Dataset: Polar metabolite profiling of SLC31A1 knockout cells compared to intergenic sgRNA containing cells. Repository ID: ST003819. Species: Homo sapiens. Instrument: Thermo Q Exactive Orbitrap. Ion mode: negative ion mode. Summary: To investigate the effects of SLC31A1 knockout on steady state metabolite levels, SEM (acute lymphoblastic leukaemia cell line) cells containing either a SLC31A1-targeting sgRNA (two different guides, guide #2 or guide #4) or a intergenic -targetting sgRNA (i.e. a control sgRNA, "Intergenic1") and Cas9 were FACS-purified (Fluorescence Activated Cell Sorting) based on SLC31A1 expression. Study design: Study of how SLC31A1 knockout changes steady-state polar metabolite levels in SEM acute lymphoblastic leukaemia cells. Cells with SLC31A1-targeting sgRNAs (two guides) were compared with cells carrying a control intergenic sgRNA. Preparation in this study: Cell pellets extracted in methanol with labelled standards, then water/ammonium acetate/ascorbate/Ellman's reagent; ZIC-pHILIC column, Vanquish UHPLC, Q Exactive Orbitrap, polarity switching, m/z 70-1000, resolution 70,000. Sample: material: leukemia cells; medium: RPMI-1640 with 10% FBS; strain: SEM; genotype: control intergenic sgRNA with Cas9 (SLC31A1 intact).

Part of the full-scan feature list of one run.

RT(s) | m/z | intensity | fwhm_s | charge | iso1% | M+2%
308 | 88.108 | 3.1e6 | 34 | - | - | -
308 | 76.748 | 2.2e6 | 66 | - | - | -
308 | 257.951 | 2.1e6 | 15 | - | - | -
308 | 201.996 | 2.1e6 | 25 | - | - | -
308 | 220.974 | 1.9e6 | 18 | - | - | -
308 | 173.026 | 1.5e6 | 15 | - | - | -
309 | 394.992 | 2.2e7 | 76 | - | - | -
309 | 394.944 | 1.8e7 | 18 | - | - | -
309 | 274.980 | 1.1e7 | 62 | - | - | -
309 | 244.973 | 1.1e7 | 74 | - | - | -
309 | 277.975 | 6.7e6 | 52 | - | - | -
309 | 306.971 | 5.8e6 | 62 | - | - | -
309 | 307.004 | 5.7e6 | 66 | - | - | -
309 | 226.009 | 3.9e6 | 8 | - | - | -
309 | 88.218 | 1.5e6 | 9 | - | - | -
310 | 138.986 | 4.4e8 | 74 | - | - | -
310 | 229.987 | 2.5e8 | 72 | 1 | 12 | -
310 | 307.989 | 1.0e8 | 74 | - | - | -
310 | 232.974 | 4.1e7 | 71 | - | - | -
310 | 174.984 | 4.8e6 | 11 | - | - | -
310 | 139.985 | 4.5e6 | 67 | - | - | -
310 | 257.865 | 3.7e6 | 10 | - | - | -
310 | 168.045 | 3.3e6 | 43 | - | - | -
310 | 200.013 | 3.2e6 | 64 | - | - | -
310 | 352.981 | 3.0e6 | 51 | - | - | -
310 | 350.964 | 2.6e6 | 33 | - | - | -
310 | 110.993 | 2.4e6 | 31 | - | - | -
310 | 307.128 | 2.3e6 | 29 | - | - | -
310 | 141.985 | 1.7e6 | 33 | - | - | -
310 | 154.047 | 1.6e6 | 41 | - | - | -
311 | 230.982 | 1.1e7 | 69 | - | - | -
311 | 203.995 | 1.1e7 | 60 | - | - | -
311 | 309.985 | 1.0e7 | 71 | - | - | -
311 | 395.168 | 6.1e6 | 16 | - | - | -
311 | 147.015 | 2.8e6 | 15 | - | - | -
311 | 228.008 | 2.0e6 | 15 | - | - | -
312 | 262.989 | 6.6e6 | 10 | - | - | -
312 | 185.969 | 5.8e6 | 84 | - | - | -
312 | 277.990 | 5.2e6 | 38 | - | - | -
312 | 188.984 | 4.3e6 | 34 | - | - | -
312 | 178.987 | 2.5e6 | 26 | - | - | -
312 | 258.027 | 2.2e6 | 11 | - | - | -
312 | 192.979 | 1.9e6 | 9 | - | - | -
313 | 794.940 | 1.7e7 | 55 | 1 | 33 | -
313 | 398.956 | 7.8e6 | 31 | - | - | -
313 | 321.985 | 6.2e6 | 63 | - | - | -
313 | 198.002 | 3.9e6 | 22 | - | - | -
313 | 259.963 | 2.2e6 | 14 | - | - | -
315 | 394.965 | 3.2e9 | 77 | 1 | 17 | 9
315 | 153.997 | 4.7e8 | 74 | - | - | -
315 | 87.885 | 3.2e7 | 22 | - | - | -
315 | 123.999 | 1.1e7 | 70 | - | - | -
315 | 154.985 | 8.0e6 | 15 | - | - | -
315 | 106.996 | 7.8e6 | 11 | - | - | -
315 | 394.756 | 7.3e6 | 44 | - | - | -
315 | 395.183 | 5.4e6 | 14 | - | - | -
315 | 791.018 | 4.8e6 | 59 | - | - | -
315 | 173.007 | 3.3e6 | 54 | - | - | -
315 | 791.003 | 3.1e6 | 10 | - | - | -
315 | 217.982 | 2.0e6 | 38 | - | - | -
315 | 108.003 | 1.6e6 | 15 | - | - | -
316 | 306.985 | 8.1e8 | 72 | - | - | -
316 | 155.993 | 2.3e7 | 70 | - | - | -
316 | 98.743 | 6.8e6 | 75 | - | - | -
316 | 152.985 | 3.0e6 | 26 | - | - | -
316 | 152.984 | 3.0e6 | 45 | - | - | -
316 | 215.987 | 2.9e6 | 7 | - | - | -
317 | 790.942 | 6.7e8 | 62 | 1 | 37 | 24
317 | 308.981 | 7.3e7 | 71 | - | - | -
317 | 276.988 | 5.9e7 | 72 | - | - | -
317 | 394.938 | 2.0e7 | 76 | - | - | -
317 | 257.970 | 2.0e7 | 70 | - | - | -
317 | 394.944 | 1.9e7 | 9 | - | - | -
317 | 87.997 | 1.0e7 | 59 | - | - | -
317 | 88.107 | 4.0e6 | 36 | - | - | -
317 | 124.987 | 3.4e6 | 30 | - | - | -
317 | 353.974 | 2.7e6 | 37 | - | - | -
317 | 305.978 | 1.7e6 | 11 | - | - | -
318 | 171.015 | 7.8e6 | 68 | - | - | -
318 | 208.974 | 2.9e6 | 7 | - | - | -
318 | 243.990 | 2.6e6 | 7 | - | - | -
318 | 153.946 | 2.1e6 | 53 | - | - | -
318 | 197.481 | 1.7e6 | 9 | - | - | -
318 | 246.969 | 1.7e6 | 10 | - | - | -
319 | 155.000 | 3.3e7 | 72 | 1 | 9 | -
319 | 395.007 | 4.2e6 | 8 | - | - | -
319 | 261.974 | 3.6e6 | 7 | - | - | -
319 | 243.985 | 2.6e6 | 40 | - | - | -
319 | 184.961 | 2.4e6 | 22 | - | - | -
319 | 138.968 | 1.7e6 | 7 | - | - | -
319 | 258.023 | 1.5e6 | 8 | - | - | -
320 | 151.981 | 7.5e6 | 8 | - | - | -
320 | 257.874 | 6.3e6 | 7 | - | - | -
320 | 258.003 | 4.4e6 | 6 | - | - | -
320 | 232.986 | 3.5e6 | 13 | - | - | -
320 | 138.980 | 2.6e6 | 6 | - | - | -
320 | 241.974 | 2.4e6 | 32 | - | - | -
320 | 140.990 | 2.2e6 | 9 | - | - | -
320 | 176.984 | 2.1e6 | 7 | - | - | -
320 | 197.977 | 1.8e6 | 8 | - | - | -
